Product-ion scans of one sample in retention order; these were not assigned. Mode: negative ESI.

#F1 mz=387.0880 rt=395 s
87.0094 [7]
93.0468 [7]
102.0541 [7]
102.0612 [7]
128.0346 [15]
144.0749 [15]
149.0813 [7]
150.0282 [7]
154.0616 [100]
163.9670 [7]
165.9975 [7]
166.0500 [22]
170.0408 [15]
170.0500 [7]
188.0511 [29]
192.0258 [15]
210.0375 [71]
210.9855 [15]

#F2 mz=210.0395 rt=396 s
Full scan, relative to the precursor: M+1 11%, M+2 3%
136.0438 [100]

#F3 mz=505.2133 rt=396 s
100.0400 [100]
101.0233 [33]
119.0311 [33]
119.0403 [67]
154.0634 [33]
210.1190 [67]
220.0865 [33]
240.1241 [33]
240.1372 [67]
284.1237 [33]
461.1818 [67]
469.1978 [33]
475.1946 [33]
499.2108 [33]

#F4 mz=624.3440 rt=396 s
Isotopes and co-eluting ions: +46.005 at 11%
387.0264 [6]
387.0762 [6]
409.0703 [6]
505.2000 [11]
563.2847 [6]
580.3026 [11]
580.3229 [11]
580.3500 [6]
607.3063 [6]
624.3362 [100]

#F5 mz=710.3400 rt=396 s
224.1429 [67]
287.0492 [33]
347.0935 [33]
443.0590 [33]
489.2181 [33]
518.0816 [33]
568.0872 [33]
624.3011 [33]
624.3432 [100]
624.3713 [67]
632.1407 [33]
680.3013 [33]

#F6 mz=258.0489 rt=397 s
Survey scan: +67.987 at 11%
80.0391 [50]
81.0442 [25]
93.0414 [25]
110.0755 [100]
176.0405 [50]

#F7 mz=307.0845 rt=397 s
71.0069 [33]
71.0164 [67]
85.0130 [33]
113.0228 [33]
114.0259 [67]
115.0243 [67]
127.0143 [33]
145.0345 [67]
145.0954 [33]
154.0547 [33]
157.0338 [67]
169.0273 [33]
187.0428 [100]
217.0412 [33]
217.0557 [33]

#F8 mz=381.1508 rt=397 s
154.0564 [25]
157.0602 [100]
178.0448 [25]
187.0428 [50]
200.9557 [25]
211.0713 [25]
294.0645 [50]
294.0789 [25]
307.0674 [25]
337.1164 [75]

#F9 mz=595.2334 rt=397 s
134.0484 [25]
154.0634 [100]
197.0883 [50]
328.0428 [25]
382.2067 [25]
401.0530 [25]
418.1605 [25]
418.1806 [50]
456.2133 [25]

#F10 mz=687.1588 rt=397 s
154.0686 [20]
169.0255 [60]
170.0299 [40]
203.0126 [20]
208.9942 [20]
330.0538 [20]
359.0270 [20]
399.1699 [40]
418.1864 [20]
431.1293 [20]
433.1477 [60]
465.1281 [40]
467.1364 [60]
477.1293 [40]
507.0050 [20]
609.1742 [60]
609.1950 [60]
687.1536 [100]

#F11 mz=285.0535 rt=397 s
71.0163 [12]
88.0400 [100]
130.0489 [6]
156.0106 [58]

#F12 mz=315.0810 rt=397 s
100.0371 [2]
102.0541 [34]
113.0691 [2]
128.0377 [39]
146.0448 [100]
168.0312 [44]
271.0565 [2]
285.1193 [2]

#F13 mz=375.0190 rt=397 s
58.0292 [4]
100.0413 [8]
112.0405 [4]
126.0217 [8]
128.0345 [8]
145.0988 [20]
154.0598 [4]
155.0486 [8]
168.0258 [100]
176.0404 [4]
184.0016 [8]
202.1206 [4]
211.0793 [4]
215.1511 [12]
272.0916 [8]
272.1031 [4]
301.1473 [16]
375.0187 [16]

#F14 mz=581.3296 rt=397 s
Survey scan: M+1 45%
171.0427 [33]
181.0988 [67]
214.0416 [33]
225.0862 [33]
247.0649 [33]
249.0500 [33]
339.1446 [33]
355.2482 [33]
359.0348 [67]
359.0668 [67]
375.0187 [100]
391.0032 [33]

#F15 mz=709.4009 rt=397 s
224.1449 [5]
225.0925 [5]
230.9849 [3]
359.0428 [3]
437.2426 [3]
489.2086 [3]
549.3057 [3]
581.3013 [8]
581.3284 [5]
581.3420 [5]
631.1411 [3]
665.1475 [3]
679.3704 [5]
694.3694 [3]
709.3938 [100]

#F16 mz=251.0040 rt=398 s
42.9964 [6]
85.0285 [6]
101.0007 [6]
102.0512 [6]
110.0681 [6]
115.0514 [12]
120.9720 [6]
129.0174 [12]
144.9922 [6]
155.0153 [12]
160.9706 [12]
188.9848 [100]
189.9809 [6]

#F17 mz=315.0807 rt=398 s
78.9592 [1]
100.0343 [1]
100.0413 [4]
102.0555 [49]
122.0206 [2]
124.0358 [2]
128.0345 [59]
144.0783 [1]
145.1005 [1]
146.0482 [100]
150.0161 [2]
168.0276 [46]
271.0542 [1]

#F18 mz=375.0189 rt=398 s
58.0314 [9]
59.0138 [6]
84.0093 [3]
96.0085 [6]
100.0357 [6]
126.0170 [6]
145.0988 [27]
146.0448 [6]
150.0212 [6]
158.1309 [6]
168.0258 [100]
184.0035 [6]
184.1045 [9]
202.1166 [6]
215.1532 [15]
301.1522 [38]
331.1625 [6]
375.0160 [28]

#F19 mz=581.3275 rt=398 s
96.0085 [60]
127.0491 [20]
153.0621 [10]
168.0276 [10]
179.0473 [100]
197.0547 [15]
202.0726 [10]
224.0713 [25]
299.0660 [15]
299.0831 [66]
307.1067 [48]
325.1148 [36]
326.1113 [15]
355.2375 [15]
359.0428 [15]
375.0296 [27]
445.1523 [15]
581.3318 [61]

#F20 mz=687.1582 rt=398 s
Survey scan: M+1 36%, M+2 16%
143.0513 [20]
169.0236 [10]
170.0243 [10]
171.0409 [10]
179.0435 [10]
209.0103 [10]
224.0607 [10]
399.1613 [30]
399.1838 [20]
433.1534 [100]
465.1128 [20]
477.1414 [20]
511.1262 [30]
511.1485 [30]
581.3250 [79]
609.1740 [51]
610.1662 [20]
687.1570 [51]

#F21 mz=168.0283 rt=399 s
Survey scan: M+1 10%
100.0385 [100]

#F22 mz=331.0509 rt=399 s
78.9567 [26]
87.0068 [41]
102.0584 [22]
128.0346 [28]
129.0191 [7]
146.0499 [100]
152.9978 [5]
154.0599 [7]
167.9967 [5]
171.0079 [24]
184.0016 [7]
202.0088 [9]
213.0253 [5]
215.1512 [5]
269.0408 [7]
295.0170 [5]
313.0351 [9]
314.0179 [5]

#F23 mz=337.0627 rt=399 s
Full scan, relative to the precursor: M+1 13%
78.9579 [3]
102.0570 [33]
128.0362 [43]
129.0175 [3]
129.0271 [1]
146.0465 [100]
147.0297 [2]
153.0013 [1]
168.0258 [7]
188.9713 [1]
188.9887 [3]
189.9868 [1]
202.0008 [1]
240.9915 [1]
295.0219 [1]
301.0230 [2]
319.0302 [1]
331.0399 [1]

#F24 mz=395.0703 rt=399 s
40.0230 [6]
58.0282 [4]
59.0171 [6]
74.0245 [25]
99.0558 [6]
100.0034 [4]
106.0008 [8]
125.0315 [4]
127.0476 [4]
141.0667 [71]
143.0446 [16]
144.0446 [4]
173.0591 [10]
175.0166 [4]
177.0319 [16]
185.0591 [100]
217.0288 [12]
219.0455 [28]

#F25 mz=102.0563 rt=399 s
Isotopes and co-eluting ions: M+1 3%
102.0584 [100]

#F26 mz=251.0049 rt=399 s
42.9964 [5]
65.0014 [5]
85.0312 [10]
92.9926 [5]
101.0233 [10]
115.0515 [10]
115.0846 [10]
115.0937 [5]
120.9783 [10]
128.0314 [5]
129.0175 [20]
130.9800 [5]
134.9708 [5]
144.9990 [10]
155.0136 [15]
160.9725 [5]
167.0419 [5]
188.9887 [100]

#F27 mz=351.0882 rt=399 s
59.0149 [33]
74.0063 [33]
84.0441 [33]
88.0400 [100]
114.0214 [33]
115.0032 [33]
129.0143 [33]
130.0506 [67]
147.0280 [33]
154.0616 [33]
156.0282 [33]
173.0240 [33]
174.0383 [100]
196.0205 [67]

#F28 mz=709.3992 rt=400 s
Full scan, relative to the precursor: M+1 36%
183.0765 [3]
183.0917 [2]
186.0448 [2]
393.9541 [2]
437.2545 [3]
438.2129 [2]
562.8912 [2]
650.0179 [2]
679.3597 [2]
679.4036 [5]
680.3782 [2]
691.3701 [2]
709.3978 [100]

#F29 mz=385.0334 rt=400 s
58.0324 [2]
64.9550 [4]
99.0557 [13]
100.0076 [2]
101.9987 [2]
114.0183 [4]
115.0092 [2]
130.0537 [2]
143.0428 [100]
174.0438 [6]
175.0221 [6]
209.0042 [4]
209.0144 [4]
212.1381 [2]
367.0640 [2]

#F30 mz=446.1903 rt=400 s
96.0098 [100]
97.0120 [20]
110.0224 [10]
119.0356 [15]
127.0538 [64]
128.0520 [10]
143.0445 [25]
153.0604 [10]
153.0708 [10]
179.0454 [58]
180.0489 [33]
196.0244 [10]
202.0726 [15]
203.0726 [20]
299.0903 [20]
300.0899 [54]
308.0999 [20]
326.1189 [66]

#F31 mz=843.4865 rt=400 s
96.0057 [33]
96.0140 [67]
127.0475 [100]
127.0586 [33]
153.0690 [33]
154.0651 [33]
154.0790 [33]
179.0529 [33]
180.0489 [100]
282.1257 [33]
299.0879 [33]
300.0778 [33]
308.1048 [33]
326.1062 [67]
326.1214 [67]
426.2763 [67]
446.1520 [33]
446.1727 [33]

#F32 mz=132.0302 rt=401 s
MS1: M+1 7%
88.0439 [100]

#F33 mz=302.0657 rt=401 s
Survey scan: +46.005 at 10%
78.9629 [67]
85.0285 [33]
128.0345 [67]
129.0126 [33]
140.0139 [33]
146.0482 [33]
147.0466 [33]
172.0291 [100]
173.0184 [33]
173.0294 [33]

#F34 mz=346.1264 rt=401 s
78.9604 [50]
89.0276 [50]
96.9705 [25]
101.0671 [25]
110.0239 [25]
116.0332 [25]
125.0707 [75]
128.0314 [100]
146.0414 [50]
153.0325 [25]
155.0643 [25]
155.0748 [25]
169.0583 [25]
173.0239 [25]
173.0867 [25]
185.0533 [25]
187.0696 [75]
199.0757 [50]

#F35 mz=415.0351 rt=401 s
71.0140 [9]
130.0505 [27]
143.0496 [18]
154.0092 [18]
174.0401 [27]
196.0264 [76]
218.0006 [27]
267.0048 [27]
290.0158 [18]
300.0120 [27]
355.0072 [18]
355.0178 [18]
355.9980 [27]
371.0482 [18]
373.0294 [100]
387.0290 [18]
397.0222 [27]
397.0446 [27]

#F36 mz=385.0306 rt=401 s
40.0203 [4]
58.0324 [4]
59.0138 [2]
64.9504 [2]
64.9572 [4]
72.0097 [2]
88.0400 [16]
99.0543 [8]
114.0213 [4]
115.0062 [6]
130.0521 [9]
143.0462 [100]
156.0264 [4]
174.0419 [54]
175.0240 [6]
196.0204 [4]
197.0901 [4]
209.0042 [4]

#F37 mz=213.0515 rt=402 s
41.9980 [100]

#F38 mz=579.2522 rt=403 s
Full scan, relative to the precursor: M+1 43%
113.0333 [8]
116.0756 [17]
150.0627 [8]
153.0848 [8]
174.0403 [8]
195.0833 [8]
196.0816 [8]
213.0849 [13]
285.1124 [8]
285.1290 [8]
313.1546 [66]
348.1337 [13]
387.0515 [8]
388.0279 [13]
388.0445 [8]
405.1523 [8]
462.1693 [8]
579.2472 [100]

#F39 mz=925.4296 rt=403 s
116.0726 [3]
174.0403 [1]
213.0931 [1]
313.1422 [1]
561.2358 [1]
579.2404 [4]
725.6503 [1]
741.0535 [1]
778.9979 [1]
922.5212 [1]
925.4256 [100]

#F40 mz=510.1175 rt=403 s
78.9567 [4]
88.0414 [37]
98.0181 [4]
113.0363 [11]
128.0362 [4]
168.0350 [11]
179.0474 [8]
185.0553 [15]
196.0737 [15]
211.0020 [4]
241.0091 [4]
243.0289 [33]
268.0899 [4]
285.1195 [15]
346.0447 [15]
466.1775 [4]
510.1169 [100]

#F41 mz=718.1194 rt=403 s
174.0384 [4]
346.0395 [4]
510.0884 [4]
510.1106 [9]
510.2439 [4]
550.0540 [4]
550.0770 [4]
686.0898 [13]
718.1148 [100]

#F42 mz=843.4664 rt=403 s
261.0710 [33]
359.0511 [33]
426.2651 [67]
447.9825 [33]
485.9511 [33]
489.9893 [33]
490.0205 [100]
527.9503 [67]
550.0342 [100]
686.0714 [33]
718.0960 [67]
718.1224 [33]
806.0819 [33]
806.1098 [67]
806.1577 [33]
807.1274 [33]
825.4699 [33]

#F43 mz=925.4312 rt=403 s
511.5206 [1]
528.0536 [1]
544.0529 [1]
757.0320 [1]
806.1178 [1]
843.3899 [1]
843.4838 [6]
843.5204 [4]
844.4716 [2]
895.4093 [1]
922.4913 [2]
922.5255 [1]
922.5724 [1]
925.4299 [100]

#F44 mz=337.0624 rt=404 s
59.0161 [4]
78.9518 [4]
78.9618 [4]
101.0207 [4]
102.0571 [30]
112.0377 [4]
128.0348 [50]
129.0192 [7]
146.0484 [100]
147.0231 [7]
147.0299 [7]
168.0170 [4]
168.0279 [11]
170.9971 [4]
188.9851 [11]
189.9793 [4]
189.9948 [4]
203.9569 [4]

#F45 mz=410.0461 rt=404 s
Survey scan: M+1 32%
96.9651 [17]
102.0528 [17]
128.0332 [35]
129.0113 [17]
146.0467 [52]
157.0710 [17]
241.0115 [100]

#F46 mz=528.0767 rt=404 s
102.0543 [19]
128.0300 [10]
128.0427 [10]
146.0518 [100]
174.0404 [10]
241.0115 [19]
337.0524 [10]
346.0581 [19]
359.0301 [29]

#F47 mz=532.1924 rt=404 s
102.0528 [5]
128.0316 [10]
146.0467 [100]
359.0328 [5]
371.1220 [10]
474.0687 [10]
532.1887 [5]

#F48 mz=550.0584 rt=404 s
128.0284 [12]
146.0467 [49]
146.0552 [12]
168.0279 [12]
311.1465 [25]
359.0487 [100]
360.0319 [25]
381.1037 [25]
532.2082 [12]
550.0512 [37]

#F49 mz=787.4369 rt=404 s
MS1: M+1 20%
346.0476 [21]
347.0547 [4]
437.0905 [37]
438.0870 [4]
439.0816 [4]
739.3950 [4]
757.4503 [4]
781.6638 [4]
784.1486 [100]
785.1326 [8]
785.1680 [8]

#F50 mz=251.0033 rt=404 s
42.0035 [2]
42.9983 [8]
76.9717 [4]
85.0287 [8]
92.9900 [2]
101.0051 [4]
101.0249 [8]
102.9619 [2]
111.0271 [4]
120.9738 [4]
129.0192 [21]
138.9819 [2]
145.0009 [2]
155.0173 [10]
160.9691 [4]
188.9851 [100]
189.9929 [4]
214.9866 [4]

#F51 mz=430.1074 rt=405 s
114.0620 [10]
115.0049 [10]
115.0486 [14]
115.0531 [7]
129.0687 [7]
145.0601 [17]
146.0416 [17]
167.0803 [7]
187.0738 [10]
231.0622 [7]
242.1624 [7]
253.0378 [7]
255.1859 [7]
261.0712 [100]
283.1444 [7]
354.2114 [7]
398.1997 [10]
428.2027 [17]

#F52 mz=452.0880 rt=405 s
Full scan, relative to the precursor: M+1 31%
71.0129 [7]
115.0064 [28]
115.0531 [7]
129.0145 [7]
132.0276 [14]
145.0550 [7]
145.0652 [7]
146.0467 [35]
179.0382 [7]
187.0757 [7]
197.0530 [7]
214.0811 [7]
231.0579 [7]
242.0728 [7]
253.0401 [7]
261.0690 [100]
322.0771 [7]
452.0876 [7]

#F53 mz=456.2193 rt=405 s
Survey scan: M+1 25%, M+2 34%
41.9990 [6]
100.0373 [6]
114.0575 [19]
115.0531 [31]
127.0477 [6]
145.0618 [31]
146.0450 [12]
154.0653 [12]
195.0894 [12]
261.0690 [12]
269.1333 [31]
270.1532 [12]
299.1273 [31]
340.1914 [12]
382.2182 [12]
426.1959 [12]
438.2135 [19]
456.2229 [100]

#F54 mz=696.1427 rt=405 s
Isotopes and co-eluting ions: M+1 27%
78.9580 [3]
145.0567 [1]
269.1287 [3]
299.1395 [3]
335.0561 [1]
340.1966 [1]
346.0659 [3]
381.2354 [1]
397.0201 [1]
408.0172 [4]
408.0370 [4]
429.0347 [3]
456.2199 [6]
664.0728 [3]
664.1053 [16]
665.1232 [3]
693.9449 [3]
696.1528 [100]

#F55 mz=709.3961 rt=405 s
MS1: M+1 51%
323.0462 [6]
367.0942 [6]
408.0001 [6]
429.0464 [12]
456.2289 [6]
489.2094 [6]
664.1017 [18]
664.1451 [6]
665.1015 [6]
679.3899 [12]
696.1417 [61]
696.3234 [6]
696.3827 [6]
697.1245 [6]
709.3987 [100]

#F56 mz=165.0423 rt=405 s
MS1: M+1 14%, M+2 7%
47.0139 [33]
57.0317 [33]
59.0149 [100]
75.0082 [100]
77.0394 [67]
85.0299 [100]
101.0234 [67]
103.0359 [33]
103.0502 [33]
129.0223 [33]

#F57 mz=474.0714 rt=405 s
132.0290 [60]
145.0549 [20]
146.0448 [60]
168.0186 [20]
173.0573 [20]
209.0389 [20]
215.1450 [40]
253.0509 [40]
345.0051 [20]
345.0208 [100]
346.0237 [20]
375.0107 [20]
428.2226 [20]
430.1671 [20]
430.2079 [20]
430.2254 [20]
444.0564 [100]
445.0548 [20]

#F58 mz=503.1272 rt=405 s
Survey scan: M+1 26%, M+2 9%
78.9579 [38]
96.9650 [8]
180.9873 [8]
282.0339 [100]
282.1094 [8]
283.0330 [8]
295.9543 [8]
300.0341 [38]
300.0536 [30]
326.0531 [8]
331.9636 [8]
345.0286 [8]
444.0504 [8]
474.0589 [15]
501.5494 [8]

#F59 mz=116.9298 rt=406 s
73.0316 [25]
99.9276 [100]

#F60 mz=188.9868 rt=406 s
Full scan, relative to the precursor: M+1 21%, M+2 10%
59.0139 [100]
72.9872 [50]
94.0539 [100]

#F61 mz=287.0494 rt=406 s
88.0400 [100]
115.0048 [31]
132.0323 [69]
188.9328 [10]

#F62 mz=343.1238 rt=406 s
59.0160 [67]
61.9864 [33]
71.0140 [33]
88.0414 [33]
89.0171 [33]
89.0250 [33]
102.0513 [33]
110.0210 [33]
113.0273 [67]
115.0078 [33]
115.0485 [33]
128.0362 [67]
132.0307 [67]
146.0448 [67]
146.0517 [67]
152.9961 [100]
154.0094 [67]
261.0777 [67]

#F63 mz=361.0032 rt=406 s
59.0171 [100]
78.9617 [50]
116.9280 [50]
129.0191 [50]
154.0059 [50]
154.0617 [100]
168.0277 [100]
283.2646 [50]

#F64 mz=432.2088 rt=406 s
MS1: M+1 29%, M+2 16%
102.0555 [12]
115.0470 [24]
142.0565 [12]
146.0415 [12]
154.0617 [24]
167.0837 [12]
168.0259 [12]
172.0274 [12]
173.0591 [12]
201.1330 [12]
202.1167 [24]
215.1533 [12]
241.0068 [24]
259.1356 [12]
358.1676 [100]
370.1747 [24]
388.1745 [48]
388.1967 [24]

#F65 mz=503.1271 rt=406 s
78.9554 [5]
96.9733 [3]
116.9249 [2]
132.0258 [2]
145.0633 [3]
180.9854 [2]
237.0898 [2]
269.1561 [2]
282.0363 [29]
300.0536 [9]
301.0475 [2]
313.1446 [2]
335.0660 [3]
458.1964 [3]
458.2264 [3]
458.2445 [3]
459.2467 [3]
503.1209 [100]

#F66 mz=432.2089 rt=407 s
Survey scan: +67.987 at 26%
115.0032 [9]
115.0499 [18]
116.0317 [9]
126.0186 [9]
127.0491 [9]
142.0531 [9]
145.0582 [9]
145.1005 [18]
154.0616 [9]
158.1274 [9]
202.1106 [9]
202.1246 [9]
212.0686 [9]
272.1728 [18]
358.1728 [100]
370.1638 [18]
388.1689 [18]
388.1910 [27]

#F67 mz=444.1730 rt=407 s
78.9617 [12]
100.0428 [37]
101.0247 [12]
110.0725 [25]
119.0433 [12]
128.0298 [12]
154.0599 [12]
161.0795 [12]
170.9895 [12]
176.0368 [12]
179.0473 [12]
179.0925 [37]
215.1470 [12]
223.0817 [100]
240.1328 [12]
358.1834 [25]
371.1160 [62]
444.1688 [62]

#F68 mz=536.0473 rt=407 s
154.0599 [35]
168.0386 [18]
223.0775 [35]
268.1219 [18]
345.0207 [100]
353.0244 [18]
359.0429 [53]
359.0642 [18]
360.0260 [18]
371.1052 [18]
381.0154 [35]
430.1699 [18]
444.1540 [18]
463.1392 [18]
492.1719 [35]

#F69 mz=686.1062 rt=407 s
328.0427 [6]
335.0582 [6]
346.0471 [6]
397.0167 [6]
408.0194 [6]
437.0047 [6]
479.0126 [6]
550.0504 [6]
664.1116 [100]
665.0969 [6]
665.1404 [6]
667.9337 [6]
683.9380 [6]

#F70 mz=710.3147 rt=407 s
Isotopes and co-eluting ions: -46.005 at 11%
268.1265 [14]
335.0710 [7]
489.2118 [21]
490.2504 [7]
501.9774 [7]
664.0935 [14]
664.1333 [14]
686.0931 [21]
686.2734 [14]
710.3224 [100]

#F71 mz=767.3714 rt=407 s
313.1395 [1]
432.4841 [1]
440.7432 [1]
489.1870 [1]
537.2926 [1]
567.3003 [1]
569.2733 [1]
599.2442 [1]
599.2682 [1]
664.1188 [1]
672.0837 [1]
708.0660 [1]
737.3321 [2]
737.3626 [4]
737.3970 [2]
749.3422 [1]
764.9429 [1]
767.3621 [100]

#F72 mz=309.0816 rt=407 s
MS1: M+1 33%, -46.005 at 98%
66.0342 [3]
71.0128 [3]
72.0109 [6]
80.0354 [3]
87.0068 [3]
88.0440 [9]
93.0454 [12]
99.0544 [3]
108.0563 [3]
109.0386 [12]
109.0504 [6]
115.0123 [6]
127.0491 [6]
128.0330 [6]
132.0290 [36]
136.0520 [9]
137.0421 [9]
154.0616 [100]

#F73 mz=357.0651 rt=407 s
59.0160 [50]
78.9529 [25]
127.0444 [25]
127.0539 [100]
128.0330 [25]
152.9996 [25]
154.0581 [25]
168.1115 [25]
171.0042 [50]
172.0070 [25]
192.9889 [50]
216.0239 [25]
238.1186 [50]
239.0823 [25]
252.1062 [25]
253.0531 [25]
269.1606 [25]
313.1047 [25]

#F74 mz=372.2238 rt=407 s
59.0149 [50]
78.9579 [50]
87.0579 [50]
127.0476 [50]
145.1005 [100]
154.0616 [50]
158.1327 [100]
195.0597 [100]
208.0202 [50]
239.1474 [50]
240.1720 [50]
257.1984 [50]
300.0511 [50]
328.2209 [50]
328.2413 [50]
372.2186 [50]

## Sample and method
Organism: Homo sapiens
Acquired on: ABI Sciex 6600 TripleTOF
Material: Cultured cells
Genotype: wild type
Strain: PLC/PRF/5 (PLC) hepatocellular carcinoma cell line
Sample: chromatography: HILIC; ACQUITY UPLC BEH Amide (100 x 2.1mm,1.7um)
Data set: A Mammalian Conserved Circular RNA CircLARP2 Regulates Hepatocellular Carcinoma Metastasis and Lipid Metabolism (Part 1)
